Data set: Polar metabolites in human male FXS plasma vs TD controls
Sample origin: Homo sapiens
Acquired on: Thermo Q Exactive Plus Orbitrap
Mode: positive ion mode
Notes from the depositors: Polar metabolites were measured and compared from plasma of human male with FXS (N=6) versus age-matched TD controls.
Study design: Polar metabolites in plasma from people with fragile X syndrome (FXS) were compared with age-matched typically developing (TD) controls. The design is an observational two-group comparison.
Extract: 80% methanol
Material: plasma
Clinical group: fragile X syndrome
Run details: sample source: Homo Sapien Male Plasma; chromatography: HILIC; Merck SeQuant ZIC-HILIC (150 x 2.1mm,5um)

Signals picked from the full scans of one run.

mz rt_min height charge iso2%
229.118 4.87 1.1e5 - -
190.097 4.87 1.1e5 - -
365.207 4.87 9.7e4 - -
198.123 4.87 9.4e4 - -
197.092 4.87 8.7e4 - -
278.247 4.87 8.4e4 - -
208.133 4.87 8.2e4 - -
174.095 4.87 8.2e4 - -
137.107 4.87 8.1e4 - -
167.101 4.87 7.6e4 - -
134.071 4.87 7.2e4 - -
381.078 4.87 7.2e4 - -
164.118 4.87 6.9e4 - -
257.149 4.87 5.7e4 - -
99.056 4.89 1.7e5 - -
195.106 4.89 1.5e5 - -
184.073 4.89 1.2e5 - -
192.113 4.89 1.1e5 - -
245.149 4.89 8.9e4 - -
298.114 4.89 8.1e4 - -
103.087 4.89 6.9e4 - -
118.082 4.91 1.3e5 - -
138.055 4.91 1.0e5 - -
120.091 4.91 9.9e4 - -
126.077 4.91 9.3e4 - -
150.112 4.91 9.0e4 - -
285.005 4.91 7.5e4 - -
255.243 4.91 7.3e4 - -
71.061 4.91 7.2e4 - -
117.066 4.91 6.9e4 - -
119.049 4.91 6.8e4 - -
214.091 4.94 4.3e5 - -
136.087 4.94 2.2e5 - -
230.150 4.94 9.7e4 - -
161.071 4.94 8.7e4 - -
195.088 4.94 8.2e4 - -
122.096 4.94 8.0e4 - -
178.097 4.94 7.8e4 - -
239.248 4.94 7.4e4 - -
284.196 4.94 6.7e4 - -
